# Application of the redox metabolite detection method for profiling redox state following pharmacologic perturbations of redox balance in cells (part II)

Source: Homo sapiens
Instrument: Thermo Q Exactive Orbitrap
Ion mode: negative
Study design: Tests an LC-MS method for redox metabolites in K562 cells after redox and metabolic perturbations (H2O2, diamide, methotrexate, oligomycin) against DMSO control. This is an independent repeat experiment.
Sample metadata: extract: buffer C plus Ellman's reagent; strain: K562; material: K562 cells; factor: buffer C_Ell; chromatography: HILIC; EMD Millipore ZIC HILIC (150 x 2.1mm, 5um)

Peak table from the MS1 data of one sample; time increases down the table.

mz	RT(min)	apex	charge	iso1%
310.078	8.64	7.0e4	-	-
309.047	8.64	6.6e4	-	-
395.100	8.64	6.5e4	-	-
565.203	8.64	6.4e4	-	-
574.095	8.66	1.2e5	1	11
439.149	8.68	4.7e5	1	17
323.080	8.68	3.8e5	1	4
305.052	8.68	3.4e5	-	-
74.025	8.68	2.2e5	-	-
350.032	8.68	1.8e5	-	-
249.109	8.68	1.2e5	-	-
481.101	8.68	1.1e5	-	-
291.072	8.68	1.1e5	-	-
352.029	8.68	9.8e4	-	-
364.119	8.68	8.3e4	-	-
98.025	8.68	8.0e4	-	-
230.067	8.68	7.8e4	-	-
175.073	8.68	6.8e4	-	-
322.083	8.68	6.4e4	-	-
249.150	8.68	6.0e4	-	-
253.217	8.68	6.0e4	-	-
549.175	8.69	1.0e5	-	-
554.213	8.71	4.2e5	1	20
228.064	8.71	3.2e5	-	-
129.092	8.71	1.8e5	-	-
680.249	8.71	1.7e5	1	14
194.049	8.71	1.3e5	-	-
588.176	8.71	1.2e5	-	-
133.014	8.71	1.1e5	-	-
143.071	8.71	1.0e5	-	-
378.086	8.71	9.2e4	-	-
116.072	8.71	8.7e4	-	-
245.114	8.71	8.7e4	-	-
241.072	8.71	8.5e4	-	-
355.068	8.71	7.1e4	-	-
448.123	8.71	6.6e4	-	-
428.216	8.71	6.5e4	-	-
413.040	8.71	6.1e4	-	-
417.189	8.71	5.9e4	-	-
423.142	8.73	7.4e4	-	-
143.108	8.75	6.7e5	-	-
166.039	8.75	5.2e5	-	-
288.120	8.75	3.3e5	-	-
199.171	8.75	3.0e5	-	-
298.115	8.75	2.2e5	-	-
168.036	8.75	2.0e5	-	-
297.109	8.75	1.9e5	-	-
159.067	8.75	1.7e5	-	-
152.996	8.75	1.6e5	-	-
331.555	8.75	1.5e5	-	-
690.321	8.75	1.5e5	1	34
192.989	8.75	1.2e5	-	-
239.060	8.75	1.1e5	-	-
302.101	8.75	1.0e5	-	-
341.151	8.75	7.7e4	-	-
559.249	8.75	7.7e4	-	-
445.124	8.75	7.6e4	-	-
144.039	8.75	7.1e4	-	-
576.195	8.75	6.7e4	-	-
319.091	8.75	6.5e4	-	-
226.049	8.77	2.5e5	-	-
243.083	8.77	2.0e5	-	-
166.023	8.78	8.9e5	-	-
328.117	8.78	5.2e5	1	9
188.021	8.78	4.9e5	-	-
211.002	8.78	3.9e5	-	-
261.132	8.78	2.1e5	-	-
316.117	8.78	2.0e5	-	-
190.018	8.78	1.9e5	-	-
297.883	8.78	1.9e5	-	-
334.126	8.78	1.4e5	-	-
649.307	8.78	1.3e5	-	-
131.059	8.78	1.3e5	-	-
328.079	8.78	1.1e5	-	-
256.237	8.78	1.0e5	-	-
371.020	8.78	1.0e5	-	-
346.128	8.78	9.6e4	-	-
644.271	8.78	8.9e4	-	-
383.066	8.78	8.1e4	-	-
411.166	8.78	7.9e4	-	-
118.041	8.78	7.0e4	-	-
540.217	8.78	6.3e4	-	-
391.066	8.78	6.2e4	-	-
294.180	8.78	6.1e4	-	-
283.114	8.80	7.6e5	1	12
224.057	8.80	1.5e5	-	-
383.101	8.82	4.9e5	1	17
304.079	8.82	4.5e5	-	-
436.160	8.82	3.3e5	1	21
152.044	8.82	3.3e5	-	-
163.074	8.82	2.7e5	-	-
101.061	8.82	2.4e5	-	-
295.885	8.82	2.1e5	-	-
90.971	8.82	1.6e5	-	-
382.105	8.82	1.5e5	-	-
387.079	8.82	1.3e5	-	-
346.090	8.82	1.0e5	-	-
177.041	8.82	1.0e5	-	-
386.123	8.82	7.1e4	-	-
247.040	8.82	7.0e4	-	-
96.977	8.82	6.9e4	-	-
357.068	8.85	6.6e5	1	15
397.089	8.85	3.9e5	-	-
339.075	8.85	2.0e5	-	-
307.115	8.85	1.8e5	-	-
224.065	8.85	1.5e5	-	-
185.112	8.85	1.2e5	-	-
135.045	8.85	8.9e4	-	-
283.103	8.85	7.5e4	-	-
275.013	8.85	7.0e4	-	-
397.116	8.85	6.8e4	-	-
304.069	8.85	6.5e4	-	-
339.058	8.85	6.2e4	-	-
345.105	8.85	6.0e4	-	-
287.041	8.85	6.0e4	-	-
322.090	8.85	5.9e4	-	-
375.079	8.87	1.0e5	-	-
352.094	8.89	5.8e5	-	-
127.051	8.89	4.1e5	-	-
155.066	8.89	3.0e5	-	-
258.062	8.89	2.5e5	-	-
293.036	8.89	2.2e5	-	-
212.065	8.89	2.1e5	-	-
365.054	8.89	1.9e5	-	-
76.970	8.89	1.8e5	-	-
255.992	8.89	1.8e5	-	-
168.082	8.89	1.5e5	-	-
197.943	8.89	1.5e5	-	-
211.083	8.89	1.3e5	-	-
229.083	8.89	1.2e5	-	-
212.003	8.89	1.1e5	-	-
125.018	8.89	1.1e5	-	-
369.085	8.89	1.0e5	-	-
247.004	8.89	9.9e4	-	-
142.984	8.89	9.6e4	-	-
278.982	8.89	9.6e4	-	-
86.033	8.89	9.1e4	-	-
185.082	8.89	8.6e4	-	-
231.088	8.89	7.4e4	-	-
277.057	8.89	7.0e4	-	-
293.010	8.89	6.2e4	-	-
168.013	8.93	3.2e5	-	-
90.028	8.93	2.3e5	-	-
264.160	8.93	1.5e5	-	-
118.005	8.93	1.4e5	-	-
277.033	8.93	1.1e5	-	-
393.084	8.93	1.0e5	-	-
162.041	8.93	9.6e4	-	-
304.955	8.93	9.2e4	-	-
329.013	8.93	9.2e4	-	-
247.059	8.93	9.1e4	-	-
86.025	8.93	8.0e4	-	-
261.983	8.93	7.3e4	-	-
353.037	8.93	6.9e4	-	-
302.959	8.95	5.1e5	-	-
280.977	8.95	4.8e5	-	-
140.984	8.96	7.3e5	-	-
166.054	8.96	4.4e5	-	-
270.011	8.96	3.2e5	-	-
378.073	8.96	2.7e5	-	-
114.028	8.96	2.4e5	-	-
494.047	8.96	2.3e5	1	8
100.986	8.96	1.9e5	-	-
141.017	8.96	1.8e5	-	-
383.986	8.96	1.7e5	-	-
332.012	8.96	1.6e5	1	32
215.022	8.96	1.6e5	-	-
275.054	8.96	1.5e5	-	-
235.122	8.96	1.5e5	-	-
194.046	8.96	1.4e5	-	-
143.976	8.96	1.2e5	-	-
329.996	8.96	1.2e5	-	-
246.020	8.96	1.2e5	-	-
134.046	8.96	1.1e5	-	-
241.218	8.96	1.0e5	-	-
321.095	8.96	1.0e5	-	-
177.092	8.96	1.0e5	-	-
426.938	8.96	9.2e4	-	-
350.023	8.96	9.0e4	-	-
242.104	8.96	8.7e4	-	-
487.048	8.96	8.6e4	-	-
229.959	8.96	8.1e4	-	-
370.100	8.96	7.5e4	-	-
269.088	8.96	7.3e4	-	-
291.993	8.96	7.2e4	-	-
226.002	8.96	7.1e4	-	-
314.001	8.96	7.1e4	-	-
353.994	8.96	7.0e4	-	-
411.013	8.96	6.9e4	-	-
293.052	8.96	6.6e4	-	-
364.070	8.96	6.6e4	-	-
429.152	8.96	6.5e4	-	-
623.727	8.96	6.1e4	-	-
233.044	8.96	6.0e4	-	-
353.074	8.98	2.8e5	-	-
250.046	8.98	6.9e4	-	-
359.120	9.00	6.4e5	1	14
309.916	9.00	5.6e5	1	3
397.080	9.00	5.4e5	1	12
95.014	9.00	4.7e5	-	-
149.046	9.00	3.8e5	-	-
265.057	9.00	3.7e5	1	13
229.977	9.00	3.4e5	-	-
138.020	9.00	3.1e5	-	-
95.934	9.00	3.1e5	-	-
421.227	9.00	2.7e5	-	-
125.024	9.00	2.6e5	-	-
231.099	9.00	2.3e5	-	-
72.993	9.00	2.2e5	-	-
547.169	9.00	2.2e5	1	9
347.026	9.00	2.1e5	-	-
396.096	9.00	1.9e5	-	-
321.047	9.00	1.8e5	-	-
360.071	9.00	1.7e5	-	-
140.982	9.00	1.7e5	-	-
339.201	9.00	1.6e5	-	-
78.959	9.00	1.6e5	-	-
396.084	9.00	1.5e5	-	-
151.985	9.00	1.4e5	-	-
229.083	9.00	1.3e5	-	-
153.017	9.00	1.3e5	-	-
331.018	9.00	1.2e5	-	-
380.048	9.00	1.2e5	-	-
331.099	9.00	1.1e5	-	-
131.024	9.00	1.1e5	-	-
678.139	9.00	9.9e4	-	-
95.980	9.00	9.9e4	-	-
98.025	9.00	9.3e4	-	-
685.138	9.00	9.1e4	-	-
257.982	9.00	8.8e4	-	-
158.127	9.00	8.3e4	-	-
317.025	9.00	8.0e4	-	-
282.972	9.00	7.9e4	-	-
407.168	9.00	7.9e4	-	-
223.029	9.00	7.8e4	-	-
559.134	9.00	7.5e4	1	19
309.102	9.00	7.4e4	-	-
263.041	9.00	6.6e4	-	-
371.067	9.00	6.4e4	-	-
237.062	9.00	6.4e4	-	-
273.086	9.00	6.3e4	-	-
127.077	9.00	6.3e4	-	-
326.188	9.00	6.1e4	-	-
342.060	9.02	2.0e5	-	-
435.079	9.02	1.8e5	-	-
522.105	9.02	8.8e4	-	-
377.073	9.02	6.6e4	-	-
115.076	9.03	4.6e5	-	-
401.058	9.03	4.5e5	1	13
181.029	9.03	4.3e5	-	-
842.172	9.03	4.2e5	-	-
394.081	9.03	3.6e5	-	-
793.177	9.03	3.2e5	-	-
803.098	9.03	2.5e5	-	-
380.073	9.03	2.2e5	-	-
227.202	9.03	2.0e5	-	-
81.046	9.03	2.0e5	-	-
335.062	9.03	1.9e5	-	-
170.997	9.03	1.7e5	-	-
169.014	9.03	1.6e5	-	-
115.040	9.03	1.5e5	-	-
336.094	9.03	1.2e5	-	-
130.999	9.03	1.1e5	-	-
250.145	9.03	1.0e5	-	-
297.153	9.03	9.8e4	-	-
151.040	9.03	9.4e4	-	-
227.065	9.03	9.1e4	-	-
287.010	9.03	8.8e4	-	-
143.046	9.03	8.7e4	-	-
300.120	9.03	8.3e4	-	-
97.030	9.03	8.0e4	-	-
282.065	9.03	8.0e4	-	-
422.004	9.03	8.0e4	-	-
82.770	9.03	7.7e4	-	-
419.069	9.03	7.6e4	-	-
354.076	9.03	6.0e4	-	-
288.021	9.03	6.0e4	-	-
265.148	9.03	6.0e4	-	-
526.119	9.03	5.9e4	-	-
663.150	9.05	2.4e5	1	16
523.099	9.05	1.5e5	1	15
493.125	9.05	1.2e5	1	10
379.017	9.05	7.4e4	-	-
282.252	9.05	6.9e4	-	-
288.076	9.07	8.1e5	1	8
114.056	9.07	3.2e5	-	-
381.032	9.07	3.1e5	1	20
227.104	9.07	3.1e5	-	-
831.158	9.07	2.8e5	-	-
245.030	9.07	2.4e5	-	-
396.961	9.07	1.8e5	-	-
254.016	9.07	1.7e5	-	-
282.029	9.07	1.6e5	-	-
313.062	9.07	1.5e5	1	24
239.065	9.07	1.5e5	-	-
662.606	9.07	1.4e5	-	-
314.112	9.07	1.4e5	-	-
88.988	9.07	1.4e5	-	-
684.088	9.07	1.3e5	1	29
254.078	9.07	1.3e5	-	-
558.066	9.07	1.2e5	-	-
576.032	9.07	1.2e5	1	10
357.047	9.07	1.1e5	-	-
203.020	9.07	9.5e4	-	-
336.105	9.07	9.3e4	-	-
402.166	9.07	8.8e4	-	-
521.105	9.07	8.1e4	-	-
333.047	9.07	7.9e4	-	-
391.033	9.07	7.0e4	-	-
521.085	9.07	6.9e4	-	-
413.040	9.07	6.8e4	-	-
330.041	9.07	6.0e4	-	-
436.082	9.07	6.0e4	-	-
337.089	9.09	7.0e5	1	17
275.089	9.09	2.6e5	-	-
698.083	9.09	1.5e5	1	46
304.070	9.09	9.6e4	-	-
167.044	9.11	6.0e5	-	-
313.113	9.11	5.6e5	-	-
316.035	9.11	3.9e5	-	-
363.075	9.11	3.6e5	-	-
994.187	9.11	3.0e5	-	-
73.570	9.11	2.8e5	-	-
220.179	9.11	2.7e5	-	-
129.039	9.11	2.4e5	-	-
478.069	9.11	2.2e5	1	10
276.064	9.11	2.2e5	-	-
73.568	9.11	2.1e5	-	-
193.024	9.11	2.0e5	-	-
171.103	9.11	1.6e5	-	-
341.073	9.11	1.3e5	-	-
337.042	9.11	1.2e5	-	-
316.017	9.11	1.2e5	-	-
314.019	9.11	1.1e5	-	-
287.017	9.11	1.1e5	-	-
471.071	9.11	9.7e4	-	-
390.049	9.11	8.3e4	-	-
366.069	9.11	8.2e4	-	-
286.981	9.11	7.9e4	-	-
259.057	9.11	7.2e4	-	-
665.149	9.11	7.2e4	-	-
362.993	9.11	7.0e4	-	-
665.071	9.11	6.4e4	-	-
308.036	9.11	6.3e4	-	-
382.063	9.12	3.2e5	1	8
218.067	9.14	7.5e5	-	-
196.054	9.14	7.0e5	-	-
341.052	9.14	5.4e5	-	-
146.059	9.14	5.3e5	-	-
375.038	9.14	4.7e5	1	4
109.041	9.14	4.3e5	-	-
292.059	9.14	3.5e5	-	-
339.058	9.14	3.3e5	-	-
102.020	9.14	3.1e5	-	-
349.042	9.14	1.7e5	-	-
93.035	9.14	1.6e5	-	-
254.034	9.14	1.6e5	-	-
305.065	9.14	1.5e5	-	-
241.012	9.14	1.5e5	-	-
305.052	9.14	1.3e5	-	-
381.111	9.14	1.0e5	-	-
269.249	9.14	8.2e4	-	-
522.088	9.14	7.9e4	-	-
245.078	9.14	7.9e4	-	-
273.086	9.14	6.7e4	-	-
192.023	9.18	8.7e5	-	-
458.082	9.18	4.4e5	-	-
343.077	9.18	3.7e5	-	-
506.096	9.18	2.4e5	1	7
395.030	9.18	1.3e5	-	-
235.170	9.18	1.3e5	-	-
257.078	9.18	1.2e5	-	-
335.096	9.18	1.0e5	-	-
255.233	9.21	7.1e5	-	-
281.249	9.21	3.5e5	-	-
297.047	9.21	2.7e5	-	-
233.155	9.21	2.2e5	-	-
501.047	9.21	2.2e5	-	-
303.047	9.21	1.6e5	-	-
125.006	9.25	8.7e5	-	-
331.087	9.25	4.0e5	-	-
273.000	9.25	3.6e5	-	-
625.071	9.27	6.2e4	-	-
749.086	9.28	9.6e5	-	-
366.040	9.28	5.0e5	-	-
220.179	9.28	4.0e5	-	-
375.016	9.28	3.9e5	-	-
550.065	9.28	3.3e5	-	-
626.065	9.30	9.0e4	1	18
359.168	9.30	6.9e4	-	-
303.039	9.30	6.5e4	-	-
86.001	9.32	9.8e5	-	-
624.069	9.32	8.5e5	-	-
521.035	9.32	4.2e5	1	6
300.054	9.34	6.0e4	-	-
231.062	9.35	1.0e6	1	2
83.014	9.35	9.0e5	-	-
114.020	9.35	7.6e5	-	-
174.708	9.35	7.6e5	-	-
253.002	9.35	5.6e5	-	-
